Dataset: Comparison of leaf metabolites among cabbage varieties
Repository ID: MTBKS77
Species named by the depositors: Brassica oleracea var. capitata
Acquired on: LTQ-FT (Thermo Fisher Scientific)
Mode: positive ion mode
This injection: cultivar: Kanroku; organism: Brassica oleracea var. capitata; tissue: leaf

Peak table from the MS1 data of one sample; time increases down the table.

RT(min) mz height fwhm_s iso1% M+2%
49.69 309.997 2.7e4 26 - -
49.69 1123.793 8.3e3 26 - -
49.72 748.493 7.7e3 11 - -
49.75 567.441 2.4e4 28 - -
49.75 378.018 1.6e4 9 - -
49.75 585.412 1.2e4 29 - -
49.75 764.464 1.2e4 38 - -
49.75 376.017 9.3e3 12 - -
49.78 606.306 4.5e4 10 - -
49.78 1183.666 3.0e4 43 123 -
49.78 585.441 3.0e4 21 - -
49.78 1494.004 2.9e4 24 99 -
49.78 864.258 1.7e4 7 - -
49.78 608.268 1.4e4 19 - -
49.78 237.187 9.4e3 9 - -
49.81 765.571 1.3e4 38 - -
49.81 307.227 1.2e4 16 - -
49.84 770.490 3.9e4 38 - -
49.84 627.482 2.5e4 33 - -
49.84 769.507 1.1e4 17 - -
49.84 587.439 9.4e3 26 - -
49.84 223.540 8.6e3 22 - -
49.84 610.272 6.7e3 9 - -
49.87 864.584 4.9e4 28 59 -
49.87 585.472 2.4e4 28 44 -
49.87 1021.767 1.9e4 21 - -
49.87 376.021 1.6e4 9 - -
49.87 747.489 1.6e4 33 - -
49.87 779.550 1.4e4 28 - -
49.87 1023.770 1.1e4 10 - -
49.90 764.515 5.3e4 38 59 -
49.90 382.029 3.9e4 87 - -
49.90 1122.537 2.5e4 29 - -
49.90 769.449 1.5e4 40 51 -
49.90 831.574 1.3e4 19 - -
49.90 378.048 6.6e3 40 - -
49.92 585.429 5.0e4 26 34 -
49.92 1124.722 3.0e4 10 - -
49.92 747.468 3.0e4 28 53 -
49.92 1184.669 3.0e4 43 - -
49.92 1124.532 2.3e4 26 74 -
49.92 1185.170 1.6e4 26 - -
49.92 826.560 1.6e4 84 - -
49.92 782.530 1.1e4 19 - -
49.92 851.251 1.0e4 19 - -
49.92 1140.569 8.6e3 29 - -
49.95 626.478 4.7e4 31 - -
49.95 817.558 2.6e4 33 - -
49.95 1041.781 2.4e4 29 58 -
49.95 769.471 1.5e4 29 - -
49.95 708.467 1.5e4 14 - -
49.95 1104.708 1.4e4 47 - -
49.95 597.488 1.3e4 42 - -
49.95 1355.675 9.8e3 21 - -
49.98 785.461 2.4e4 49 - -
49.98 1118.650 1.9e4 162 - -
49.98 586.466 1.5e4 17 - -
49.98 769.458 8.7e3 10 - -
50.01 778.547 2.6e4 24 - -
50.01 1121.733 1.3e4 33 - -
50.01 806.542 1.3e4 28 - -
50.01 748.478 9.2e3 17 - -
50.04 556.442 1.9e4 10 - -
50.04 729.494 1.6e4 28 - -
50.04 1022.770 1.2e4 26 - -
50.07 1123.536 2.9e4 44 - -
50.07 378.018 2.0e4 16 - -
50.07 377.046 1.4e4 14 - -
50.07 249.206 7.9e3 10 - -
50.10 309.998 2.8e4 21 - -
50.13 633.413 8.0e3 9 - -
50.15 376.051 8.5e3 30 - -
50.18 951.568 7.3e3 18 - -
50.21 512.416 2.6e4 12 - -
50.21 1083.613 9.1e3 36 - -
50.21 1120.658 6.6e3 19 - -
50.21 726.301 6.4e3 23 - -
50.27 986.605 3.4e4 20 54 -
50.27 376.021 2.0e4 28 - -
50.27 266.232 1.6e4 65 - -
50.27 610.296 1.1e4 12 - -
50.27 519.138 1.1e4 24 - -
50.27 810.939 8.9e3 18 - -
50.30 1065.638 2.0e4 69 54 -
50.30 612.287 9.0e3 16 - -
50.33 308.000 3.9e4 77 - -
50.33 629.194 2.5e4 65 - -
50.33 1139.730 9.4e3 37 - -
50.36 482.405 7.7e3 22 - -
50.40 1176.696 2.2e4 33 - -
50.40 780.515 2.1e4 42 - -
50.40 1139.565 1.5e4 16 80 -
50.40 1101.767 1.2e4 114 - -
50.40 237.187 9.0e3 32 - -
50.40 1140.699 7.7e3 16 - -
50.40 667.176 6.7e3 9 - -
50.43 468.390 3.7e4 11 - -
50.43 734.532 1.2e4 33 - -
50.43 628.171 9.2e3 72 - -
50.46 609.269 2.2e4 15 - -
50.46 780.538 1.1e4 32 - -
50.46 249.206 7.6e3 18 - -
50.49 1464.122 4.0e4 22 89 -
50.49 382.029 3.5e4 58 - -
50.49 309.997 3.2e4 24 - -
50.49 1125.616 1.6e4 37 - -
50.49 1125.761 1.1e4 48 - -
50.52 754.545 2.2e4 31 - -
50.52 376.022 2.1e4 14 - -
50.52 541.281 1.6e4 22 - -
50.55 378.019 1.8e4 40 - -
50.55 570.509 1.5e4 18 - -
50.55 1118.764 1.2e4 96 - -
50.55 1123.793 1.1e4 41 - -
50.58 781.520 9.4e3 36 - -
50.58 540.600 8.2e3 22 - -
50.61 1176.195 2.3e4 29 89 -
50.61 424.363 2.3e4 16 - -
50.61 811.401 1.6e4 36 - -
50.61 758.570 1.2e4 63 - -
50.61 755.547 1.0e4 18 - -
50.61 1200.763 9.1e3 14 - -
50.64 1340.837 3.2e4 29 76 -
50.64 733.581 3.0e4 13 - -
50.64 266.232 1.7e4 9 - -
50.67 381.035 5.1e4 44 - -
50.67 782.557 1.5e4 29 - -
50.67 1177.697 1.4e4 23 - -
50.67 1134.748 1.2e4 16 - -
50.67 702.536 1.2e4 25 - -
50.70 810.400 3.6e4 44 - -
50.70 770.517 1.4e4 16 - -
50.70 1319.762 7.3e3 14 - -
50.73 610.296 1.1e4 12 - -
50.76 1140.570 1.2e4 42 - -
50.79 309.997 2.6e4 23 - -
50.79 380.337 1.9e4 16 - -
50.79 1139.695 1.2e4 37 - -
50.82 1100.714 4.2e4 242 - -
50.82 737.495 2.5e4 47 - -
50.82 1102.614 9.2e3 19 - -
50.85 726.480 2.1e4 17 - -
50.85 628.170 6.9e3 28 - -
50.88 780.539 1.7e4 14 - -
50.88 930.615 1.4e4 24 - -
50.88 359.752 1.2e4 22 - -
50.88 223.538 9.7e3 37 - -
50.90 1014.499 1.2e4 17 - -
50.93 1101.612 1.5e4 71 - -
50.96 589.483 2.7e4 20 - -
50.96 235.165 1.7e4 31 - -
50.96 378.049 1.3e4 64 - -
50.99 736.491 4.5e4 40 - -
50.99 308.000 4.1e4 46 - -
50.99 493.117 3.4e4 90 - -
50.99 738.479 2.0e4 17 - -
50.99 721.453 1.6e4 10 - -
50.99 818.413 1.4e4 36 109 -
50.99 751.536 1.4e4 10 - -
50.99 539.623 1.3e4 22 - -
50.99 768.526 1.3e4 19 - -
50.99 1038.792 1.2e4 19 - -
50.99 783.572 1.2e4 8 - -
51.02 280.263 3.1e4 10 - -
51.02 379.045 1.6e4 7 - -
51.02 269.814 1.2e4 13 - -
51.02 1141.703 7.3e3 12 - -
51.04 1083.688 5.2e4 167 64 -
51.04 1106.671 3.5e4 325 - -
51.04 541.281 2.1e4 10 - -
51.04 1317.755 2.0e4 63 - -
51.04 998.291 1.1e4 15 - -
51.04 810.342 7.4e3 19 - -
51.07 727.511 2.1e4 49 - -
51.07 430.371 1.6e4 33 - -
51.07 702.536 1.2e4 14 - -
51.07 497.112 1.0e4 13 - -
51.07 1123.506 7.4e3 19 - -
51.10 773.518 2.2e4 13 - -
51.10 724.491 1.3e4 40 - -
51.10 726.344 1.3e4 10 - -
51.10 770.569 1.1e4 17 - -
51.10 1140.736 6.6e3 14 - -
51.13 308.000 3.9e4 7 - -
51.13 1021.766 1.4e4 22 - -
51.13 810.454 6.5e3 12 - -
51.16 1127.691 1.2e4 58 - -
51.16 223.541 1.0e4 24 - -
51.16 852.248 1.0e4 17 - -
51.19 336.326 4.0e4 12 33 -
51.19 828.657 2.4e4 26 - -
51.19 1119.654 1.8e4 167 - -
51.19 683.465 1.1e4 12 - -
51.21 658.510 2.0e4 45 - -
51.21 641.271 1.7e4 53 - -
51.21 968.594 1.2e4 12 - -
51.21 1118.766 1.0e4 40 - -
51.24 266.232 1.3e4 52 - -
51.24 777.233 1.1e4 22 - -
51.24 644.590 7.5e3 7 - -
51.30 382.039 8.5e3 16 - -
51.30 249.206 6.9e3 19 - -
51.33 796.522 2.7e4 23 - -
51.33 810.438 1.2e4 83 - -
51.33 610.306 9.4e3 47 - -
51.33 1066.643 9.0e3 18 - -
51.33 611.169 6.5e3 9 - -
51.36 1177.697 1.5e4 20 - -
51.39 540.947 3.3e4 27 - -
51.39 733.582 2.9e4 25 - -
51.39 754.545 2.6e4 35 - -
51.39 378.018 2.4e4 25 - -
51.39 376.051 1.3e4 30 - -
51.42 382.029 3.4e4 18 - -
51.42 733.530 3.3e4 29 - -
51.42 1464.121 3.3e4 22 95 53
51.42 1176.195 2.7e4 30 143 -
51.42 614.483 2.0e4 44 - -
51.42 733.550 1.8e4 14 - -
51.42 1342.844 1.7e4 11 - -
51.45 309.997 3.4e4 41 - -
51.45 1318.757 1.9e4 70 - -
51.45 379.044 1.6e4 16 - -
51.45 379.029 1.3e4 46 - -
51.45 924.271 1.1e4 33 - -
51.45 1085.693 1.0e4 30 - -
51.48 755.548 1.2e4 25 - -
51.48 1102.636 7.6e3 20 - -
51.51 381.035 5.1e4 16 - -
51.51 382.029 3.6e4 9 - -
51.51 732.500 2.9e4 30 38 -
51.51 235.185 1.4e4 82 - -
51.51 612.289 1.0e4 30 - -
51.54 630.191 2.1e4 63 - -
51.54 704.210 1.0e4 18 - -
51.54 378.049 9.4e3 11 - -
51.57 1140.697 9.8e3 20 - -
51.60 1340.838 3.6e4 35 99 -
51.60 828.659 1.7e4 11 - -
51.63 380.028 3.0e4 14 29 -
51.63 1140.618 9.7e3 18 - -
51.66 308.000 4.4e4 32 - -
51.66 1123.506 9.9e3 16 - -
51.69 609.238 1.3e4 62 - -
51.72 311.995 1.2e4 59 - -
51.72 724.491 8.2e3 9 - -
51.72 727.395 7.1e3 45 - -
51.75 382.029 3.8e4 10 - -
51.75 726.299 1.1e4 15 - -
51.78 308.000 4.8e4 18 - -
51.78 570.458 2.9e4 24 - -
51.78 610.306 1.2e4 43 - -
51.80 1125.723 2.2e4 16 - -
51.80 1127.693 1.6e4 130 - -
51.80 726.344 1.5e4 12 - -
51.80 811.376 1.4e4 17 - -
51.80 780.526 1.4e4 17 - -
51.80 998.289 1.0e4 16 - -
51.80 381.041 6.6e3 44 - -
51.83 625.276 2.3e4 107 - -
51.86 526.431 1.8e4 46 - -
51.89 215.851 1.2e4 13 - -
51.92 924.272 1.4e4 48 - -
51.92 539.620 1.2e4 10 - -
51.92 885.553 1.2e4 76 - -
51.92 810.436 8.7e3 24 - -
51.94 999.558 4.0e4 28 63 -
51.94 1014.499 1.8e4 53 - -
51.94 223.540 1.2e4 16 - -
51.94 377.047 1.2e4 11 - -
51.97 309.998 3.3e4 21 - -
51.97 796.594 1.6e4 37 - -
51.97 391.274 1.3e4 13 - -
51.97 1141.584 1.1e4 43 - -
51.97 359.742 1.1e4 19 - -
51.97 307.994 9.8e3 18 - -
52.00 1370.382 2.6e4 214 - -
52.00 539.628 1.4e4 18 - -
52.00 644.592 1.4e4 46 - -
52.00 1140.699 9.8e3 15 - -
52.00 391.290 8.0e3 18 - -
52.02 796.521 3.5e4 11 68 -
52.02 1101.767 1.0e4 10 - -
52.05 382.029 3.3e4 36 - -
52.05 727.345 1.3e4 40 - -
52.08 778.230 1.0e4 16 - -
52.10 482.405 2.2e4 34 - -
52.10 1065.639 2.2e4 24 - -
52.10 376.022 2.0e4 32 - -
52.10 1231.749 1.5e4 24 - -
52.10 1088.520 1.1e4 45 - -
52.13 961.586 3.6e4 26 - -
52.13 1140.733 9.5e3 8 - -
52.16 1371.382 2.3e4 50 - -
52.16 777.552 1.4e4 14 - -
52.16 885.554 1.3e4 16 - -
52.16 359.753 1.2e4 24 - -
52.16 1124.796 1.1e4 14 - -
52.18 381.035 5.0e4 6 - -
52.18 266.232 1.6e4 41 - -
52.18 1139.694 1.4e4 33 - -
52.21 615.498 4.5e4 53 63 -
52.21 308.000 4.3e4 16 - -
52.21 1280.217 1.6e4 18 - -
52.21 956.661 9.7e3 26 - -
52.21 1101.634 9.3e3 13 - -
52.21 810.453 7.6e3 10 - -
52.21 1107.707 7.6e3 15 - -
52.24 962.590 2.4e4 24 - -
52.24 1368.384 2.1e4 54 - -
52.24 851.253 1.5e4 75 - -
52.24 1016.498 1.0e4 14 - -
52.24 626.278 6.9e3 14 - -
52.26 381.035 4.8e4 17 - -
52.26 378.018 2.0e4 30 - -
52.26 727.336 1.4e4 18 - -
52.26 956.574 1.1e4 27 - -
52.26 865.658 1.1e4 30 - -
52.26 977.560 1.1e4 19 - -
52.26 1140.699 1.0e4 22 - -
52.26 1444.403 9.9e3 17 - -
52.26 640.285 8.2e3 16 - -
52.26 842.715 8.0e3 51 - -
52.26 1109.660 6.6e3 8 - -
52.29 1383.401 1.8e4 23 - -
52.29 842.653 1.8e4 62 - -
52.29 777.233 1.5e4 67 - -
52.29 541.281 1.4e4 30 - -
52.29 223.539 1.2e4 28 - -
52.29 1232.253 1.0e4 6 - -
52.29 1000.289 9.2e3 10 - -
52.29 271.188 7.3e3 21 - -
52.32 469.400 1.5e4 18 - -
52.32 727.381 1.4e4 13 - -
52.32 1218.776 1.2e4 16 - -
52.32 380.025 1.0e4 20 - -
52.32 781.559 9.0e3 21 - -
52.32 1124.510 8.1e3 24 - -
52.32 1083.609 7.0e3 13 - -
52.34 666.603 1.8e4 59 - -
52.34 352.321 1.3e4 18 - -
52.34 704.210 1.2e4 27 - -
52.34 1123.825 1.0e4 41 - -
52.34 443.334 1.0e4 24 - -
52.34 729.369 8.4e3 23 - -
52.37 1142.660 2.4e4 43 - -
52.37 377.046 1.5e4 31 - -
52.37 866.461 1.0e4 11 - -
52.37 788.626 9.0e3 16 - -
52.40 1123.534 3.1e4 101 - -
52.40 1450.947 1.1e4 29 - -
52.40 926.270 1.0e4 14 - -
52.40 709.481 9.3e3 17 - -
52.43 1384.399 1.5e4 39 - -
52.43 430.371 1.4e4 42 - -
52.43 612.289 1.1e4 11 - -
52.45 844.679 2.3e4 57 - -
52.45 864.655 2.0e4 38 - -
52.45 1382.401 1.5e4 37 - -
52.48 776.233 2.1e4 102 - -
52.48 1140.581 1.6e4 66 - -
52.48 630.192 1.1e4 34 - -
52.50 702.214 4.2e4 223 - -
52.50 309.997 3.2e4 15 - -
52.50 1121.643 2.5e4 66 - -
52.50 850.252 2.2e4 90 - -
52.50 1015.501 1.4e4 105 - -
52.50 852.248 1.3e4 19 - -
52.50 778.511 1.3e4 9 - -
52.53 609.270 2.5e4 21 - -
52.53 842.626 2.0e4 59 66 -
52.53 794.560 1.2e4 9 - -
52.55 236.186 1.4e4 7 - -
52.55 235.165 1.1e4 20 - -
52.55 1126.622 7.3e3 19 - -
52.58 380.037 2.8e4 24 - -
52.58 378.018 1.5e4 12 - -
52.58 777.552 1.4e4 18 - -
52.58 1114.733 1.1e4 13 - -
52.58 810.436 1.0e4 23 - -
52.60 1385.826 1.9e4 33 - -
52.60 997.570 1.5e4 12 - -
52.60 727.303 7.2e3 36 - -
52.63 608.316 3.5e4 24 31 -
52.63 1124.757 3.2e4 252 - -
52.63 629.274 3.0e4 18 - -
52.63 607.325 1.8e4 21 - -
52.63 815.508 1.5e4 30 - -
52.63 1118.767 1.1e4 31 - -
52.65 799.534 3.4e4 32 - -
52.65 607.238 1.6e4 12 - -
52.65 656.280 1.4e4 13 - -
52.65 724.338 1.2e4 30 - -
52.65 1118.641 9.8e3 10 - -
52.65 724.492 6.4e3 21 - -
52.67 236.182 2.9e4 13 - -
52.67 309.997 2.5e4 11 - -
52.67 1333.649 1.6e4 21 - -
52.70 1213.579 5.2e4 17 83 107
52.70 376.052 8.1e3 43 - -
